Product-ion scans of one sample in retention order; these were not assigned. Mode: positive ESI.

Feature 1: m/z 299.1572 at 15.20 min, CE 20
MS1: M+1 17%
strong (>30%): 299.1569
weak (<5%): 41.0386 44.9342 45.9737 106.1423 137.8341 148.9709 151.1308 172.0338 184.8880 193.7780 195.0974 200.8960 219.1666 241.1909 262.7216 269.2683

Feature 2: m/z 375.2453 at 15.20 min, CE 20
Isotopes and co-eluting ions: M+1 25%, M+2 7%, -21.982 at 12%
strong (>30%): 375.2443
medium (5-30%): 188.0627 193.0960 242.1734 248.1017 249.1046 296.1194 297.1190
weak (<5%): 102.0358 110.9017 116.1396 148.1124 195.9941 229.7362 304.1606 334.2871 346.0852 346.9044 358.4152

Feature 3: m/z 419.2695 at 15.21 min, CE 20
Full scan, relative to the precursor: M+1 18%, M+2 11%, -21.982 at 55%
strong (>30%): 419.2723
medium (5-30%): 57.0723 148.9697 184.0706 205.0164 225.0360 257.9998 284.8433 325.6530 387.2222
weak (<5%): 56.0180 115.8721 157.9771 163.8062 206.0570 286.9001 289.0338 298.7632 409.7531

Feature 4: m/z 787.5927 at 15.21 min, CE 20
strong (>30%): 184.0704
medium (5-30%): 787.5944
weak (<5%): 124.9976 185.0748 785.6374

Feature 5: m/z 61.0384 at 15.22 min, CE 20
strong (>30%): 40.2653 56.6515

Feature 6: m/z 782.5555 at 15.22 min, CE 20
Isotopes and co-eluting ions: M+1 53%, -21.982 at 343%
strong (>30%): 146.9795 184.0703 782.5542
medium (5-30%): 186.0760 577.5101 599.4908 721.4658 780.5389
weak (<5%): 60.0792 86.0950 149.1292 155.1044 185.0742 528.3289 575.4904 576.4979 578.5105 598.4805 600.4961 723.4749 753.5686

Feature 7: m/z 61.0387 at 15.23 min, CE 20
strong (>30%): 46.8732 48.9180 50.2940

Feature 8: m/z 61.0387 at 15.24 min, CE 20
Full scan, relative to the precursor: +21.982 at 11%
strong (>30%): 40.7213 47.0736 52.2237 58.3474 58.3907

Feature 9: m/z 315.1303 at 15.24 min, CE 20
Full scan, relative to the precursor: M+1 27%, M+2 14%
strong (>30%): 88.0746 245.9920
medium (5-30%): 75.9023 87.9051 162.0748 162.2009 263.2798 271.1337 293.7558

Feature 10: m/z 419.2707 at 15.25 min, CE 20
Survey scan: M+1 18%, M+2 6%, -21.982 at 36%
strong (>30%): 419.2713
medium (5-30%): 43.0535 52.9991 133.8940 155.0104 221.0693 258.1098 293.1331 334.1631 401.2393 414.1288
weak (<5%): 126.9230 128.8729 148.9237 189.1847 193.8699 250.1432 253.7606 275.9322 303.7707 351.3565 403.1432

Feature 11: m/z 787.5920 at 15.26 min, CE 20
strong (>30%): 184.0703
medium (5-30%): 787.5919
weak (<5%): 124.9963 185.0753 186.0739 785.6398

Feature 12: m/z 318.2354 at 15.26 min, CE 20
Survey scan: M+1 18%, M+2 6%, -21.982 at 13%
strong (>30%): 318.2347
medium (5-30%): 44.0485 115.0534 260.1070
weak (<5%): 61.9688 174.8032 203.1837 238.2031 248.1783 261.2054 305.3243 312.7595

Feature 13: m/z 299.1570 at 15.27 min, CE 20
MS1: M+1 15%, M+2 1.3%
strong (>30%): 299.1575
medium (5-30%): 40.9596 44.0130 81.0676 255.7128
weak (<5%): 79.0928 89.9161 141.0656 162.0668 163.1029 182.8356 189.9681 276.1620

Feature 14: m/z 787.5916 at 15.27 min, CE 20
strong (>30%): 184.0702
medium (5-30%): 787.5887
weak (<5%): 86.0935 124.9975 185.0736 785.5735 785.6438

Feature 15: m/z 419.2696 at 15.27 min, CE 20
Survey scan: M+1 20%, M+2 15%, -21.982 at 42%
strong (>30%): 419.2720
medium (5-30%): 71.0715 108.0423 155.0047 196.0689 223.9927 292.2943 359.2131 412.7716
weak (<5%): 126.0656 179.9441 193.0829 197.7893 271.3200 274.7586 291.8409 339.3349 341.9427 344.8845 387.3641 396.1303

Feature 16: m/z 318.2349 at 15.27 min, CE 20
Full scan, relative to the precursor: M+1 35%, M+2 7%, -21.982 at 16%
strong (>30%): 40.9607 318.2358
medium (5-30%): 150.8643 192.9606 215.2266 230.2457 285.9638 303.2051

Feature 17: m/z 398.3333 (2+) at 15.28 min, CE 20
strong (>30%): 184.0708
medium (5-30%): 43.0536 45.0334 55.0527 57.0681 72.0876 122.0658 124.9971 168.0614 185.0746 247.2063 262.2478 263.2505 264.2678 265.2524 265.2677 283.1776 293.1746 318.1029 338.3482 401.2802 478.3296

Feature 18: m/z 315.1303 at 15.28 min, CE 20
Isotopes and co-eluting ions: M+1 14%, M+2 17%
strong (>30%): 133.0616 255.2252
medium (5-30%): 45.0322 78.0229 97.9123 131.1668 171.9349 178.8830 197.8601 234.2246 234.8962 241.2547 252.0759 260.9160 273.9281 308.1293

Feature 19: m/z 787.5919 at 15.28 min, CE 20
strong (>30%): 184.0702
medium (5-30%): 785.6407 787.5886
weak (<5%): 86.0949 124.9982 185.0727 186.0748 605.5358 785.5723

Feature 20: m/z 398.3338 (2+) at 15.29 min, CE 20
strong (>30%): 45.0322 55.0528 122.0667 124.9969 184.0711 262.2509 264.2635 279.0266
medium (5-30%): 41.0368 43.0535 45.0176 45.0384 53.0009 54.9839 60.0442 61.0380 71.0763 93.0715 125.0094 185.0757 295.1878 318.1001

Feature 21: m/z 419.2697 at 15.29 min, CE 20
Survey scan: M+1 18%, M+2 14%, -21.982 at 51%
strong (>30%): 419.2698
medium (5-30%): 60.0794 121.0727 125.9333 155.0058 167.0327 168.1005 184.0692 364.2174 408.3250
weak (<5%): 57.9340 70.9072 81.0321 227.0564 227.7584 327.0620 388.7574

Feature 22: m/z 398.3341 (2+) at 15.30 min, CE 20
strong (>30%): 45.0324 57.0689 184.0699 262.2473
medium (5-30%): 43.0534 55.0533 60.0453 71.0858 73.0259 82.0636 98.9809 111.0106 139.0028 165.0892 185.0721 215.1276 227.8015 265.2658 271.1339 272.1512 400.3706 610.5798

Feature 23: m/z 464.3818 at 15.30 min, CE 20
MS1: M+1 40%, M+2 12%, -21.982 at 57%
strong (>30%): 464.3815
medium (5-30%): 62.9800 137.9611 216.0393 243.9478 350.2724
weak (<5%): 45.9545 68.9228 97.1068 125.0354 162.0127 177.2283 243.8740 255.1317 275.6947 339.0860 347.7304 387.0787 397.1320 405.1059 450.2437

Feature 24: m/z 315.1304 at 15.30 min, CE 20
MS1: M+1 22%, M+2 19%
strong (>30%): 40.9591 43.0537 59.0292 61.0372 121.0619 157.0967 176.0164 256.2279
medium (5-30%): 40.0660 58.9927 192.8035 234.8962 235.1998 237.8297 249.1895 266.1695 294.0792

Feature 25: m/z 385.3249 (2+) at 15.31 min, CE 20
strong (>30%): 43.0554 56.0454 57.0677 60.0437 62.1172 67.0400 184.0697 246.2282 264.2681 265.2670 324.3192 340.3515 387.3943 514.4943
medium (5-30%): 45.1589 52.9441 56.3361 74.3764 91.9047 108.7178 115.0609 438.2716

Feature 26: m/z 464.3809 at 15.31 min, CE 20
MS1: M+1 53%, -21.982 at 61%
strong (>30%): 464.3840
medium (5-30%): 184.0722 190.0142 212.0660 223.0606 229.0439 247.2154 274.1752 279.1372 365.0937 387.0820 425.2840 426.7957 432.2676 446.3576
weak (<5%): 43.9170 51.9832 64.9789 202.9302 331.2245 420.2777 448.3077

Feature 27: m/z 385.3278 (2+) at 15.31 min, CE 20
strong (>30%): 43.0537 184.0719 236.2318
medium (5-30%): 56.0463 60.0453 86.0950 102.0886 124.9970 251.1436 262.2498 264.2651 335.2336 338.3737 369.3041 387.2437 759.4104
weak (<5%): 55.4232 68.4226 72.6462 90.7062 110.5610 151.9512

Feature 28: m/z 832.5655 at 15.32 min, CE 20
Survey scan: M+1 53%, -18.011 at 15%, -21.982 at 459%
strong (>30%): 146.9802 649.5107 650.5720 652.5850 832.5674
medium (5-30%): 135.1131 159.1131 184.0730 267.2633 318.2372 341.2985 351.2094 502.3204 553.4906 608.5568 648.4883 652.5169 653.5620 670.6439 774.5627 777.5734 830.5533

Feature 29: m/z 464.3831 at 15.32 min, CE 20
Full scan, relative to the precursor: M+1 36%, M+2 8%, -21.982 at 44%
strong (>30%): 464.3816
medium (5-30%): 55.0537 89.0613 111.0421 180.0791 184.0747 226.1530 243.0310 255.0112 270.9730 289.1598 319.1296 340.2766 436.2925
weak (<5%): 123.1288 143.9077 157.8112 207.1323 208.1787 227.0758 425.7854 461.3065

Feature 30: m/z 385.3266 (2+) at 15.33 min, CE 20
strong (>30%): 57.0704 72.0861 98.9835 184.0704 264.2638 368.3803
medium (5-30%): 77.8370 80.2150 87.5842 87.7255 90.5955 105.0678 185.0034 185.0771 185.3117 186.0706 186.7541 198.2161 265.2699 278.9398 369.3857 431.3110

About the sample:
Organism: Homo sapiens
Acquired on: Bruker TIMS tof MS
Preparation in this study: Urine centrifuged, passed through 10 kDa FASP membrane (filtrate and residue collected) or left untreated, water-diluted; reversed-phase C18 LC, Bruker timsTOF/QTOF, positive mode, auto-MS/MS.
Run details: extract: untreated raw urine; material: urine; chromatography: Reversed phase; Bruker Intensity Solo 1.8 C18-2 (2.1 × 100 mm 1.8 μm 90 Å); factor: Metabolite peak Area; sample source: Urine
Title: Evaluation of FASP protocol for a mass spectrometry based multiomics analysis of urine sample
